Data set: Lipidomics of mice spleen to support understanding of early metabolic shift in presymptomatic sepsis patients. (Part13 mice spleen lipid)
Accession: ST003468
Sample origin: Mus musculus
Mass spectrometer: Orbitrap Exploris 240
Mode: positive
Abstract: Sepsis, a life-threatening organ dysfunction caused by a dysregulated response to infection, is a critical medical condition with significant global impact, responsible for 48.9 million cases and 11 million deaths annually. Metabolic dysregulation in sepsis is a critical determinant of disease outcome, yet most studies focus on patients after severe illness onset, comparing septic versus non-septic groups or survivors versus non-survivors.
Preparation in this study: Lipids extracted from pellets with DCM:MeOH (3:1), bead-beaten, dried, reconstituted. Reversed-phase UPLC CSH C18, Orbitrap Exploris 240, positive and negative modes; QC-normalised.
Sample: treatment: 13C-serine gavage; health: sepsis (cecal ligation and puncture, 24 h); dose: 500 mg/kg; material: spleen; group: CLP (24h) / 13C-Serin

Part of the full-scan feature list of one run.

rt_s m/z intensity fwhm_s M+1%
968 900.279 1.2e6 3 83
968 899.279 7.0e5 3 -
970 887.785 3.9e5 6 -
970 202.078 3.7e6 5 9
970 968.863 7.5e5 5 67
970 203.086 6.5e5 5 -
970 913.798 5.4e5 5 -
970 912.799 4.5e5 4 -
970 962.703 4.1e5 4 67
971 982.879 6.3e5 6 78
971 939.813 5.7e5 5 -
971 714.618 4.4e5 3 -
972 922.785 2.6e6 5 70
972 896.771 1.3e6 4 65
973 924.800 3.1e6 7 66
973 948.801 1.5e6 7 68
973 980.862 1.2e6 4 53
973 978.848 9.3e5 5 71
973 927.742 9.0e5 4 63
973 952.832 8.0e5 5 70
973 943.716 7.2e5 4 65
973 782.723 5.7e5 9 -
973 966.847 5.3e5 5 69
973 1004.863 4.6e5 5 89
973 901.728 4.5e5 3 60
973 964.833 4.2e5 3 85
973 838.785 3.7e5 8 59
974 1425.392 1.3e6 4 120
974 929.757 1.1e6 11 68
974 1424.390 9.5e5 4 -
974 945.730 7.3e5 11 -
974 953.758 5.9e5 5 57
974 969.731 5.0e5 5 60
974 808.739 4.4e5 7 63
975 1100.312 2.9e6 3 -
976 936.789 1.3e6 3 113
976 936.289 6.4e5 4 -
976 839.710 4.7e5 6 59
976 860.771 1.9e6 5 64
976 865.726 9.6e5 5 57
977 881.700 5.5e5 5 63
978 886.786 1.5e6 5 68
978 891.742 7.5e5 5 58
978 907.716 4.4e5 5 57
978 950.817 1.0e6 7 66
978 955.773 4.7e5 6 73
978 943.851 4.5e5 5 -
978 1006.880 4.2e5 5 70
978 971.747 3.8e5 6 70
980 912.801 5.8e5 5 71
980 931.761 3.6e5 10 43
980 946.735 5.0e5 11 -
982 1137.321 2.3e6 3 -
982 857.830 3.7e6 4 57
982 828.792 2.5e6 4 -
982 884.855 8.6e5 4 -
982 833.747 7.8e5 4 -
982 856.819 6.1e5 4 -
982 855.813 5.0e5 4 -
982 870.836 4.9e5 4 -
983 827.710 2.5e6 4 58
983 843.684 8.8e5 4 56
983 973.297 6.7e5 3 183
983 801.694 4.1e5 7 67
983 838.784 3.6e5 7 -
984 878.812 4.0e6 5 47
984 869.699 3.0e6 5 60
984 796.739 1.8e6 6 58
984 864.802 1.4e6 5 57
984 1499.410 4.2e5 3 -
985 852.795 8.4e5 6 58
985 964.718 5.8e5 5 75
985 361.366 4.5e5 32 -
985 710.395 3.7e5 9 -
986 203.086 9.7e5 4 -
986 947.731 9.4e5 3 49
986 700.598 5.8e5 5 -
986 963.714 5.3e5 3 -
986 973.743 5.2e5 5 56
986 526.431 4.7e5 42 -
986 789.077 4.2e5 5 -
986 938.703 3.7e5 4 -
986 202.078 4.5e6 5 10
986 970.878 1.0e6 5 46
986 915.816 7.3e5 4 -
987 941.828 4.8e5 6 -
987 914.817 4.6e5 5 -
988 982.880 1.8e6 5 72
988 968.865 1.0e6 4 59
988 954.847 6.9e5 5 84
988 1174.830 4.1e6 3 153
988 1174.331 1.4e6 4 -
988 931.774 1.3e6 5 80
990 1010.307 5.1e5 4 174
992 810.755 6.9e5 10 58
992 836.770 6.4e5 7 55
992 866.817 4.4e5 9 52
992 815.710 3.8e5 7 47
993 862.786 1.3e6 5 60
993 867.742 6.9e5 5 55
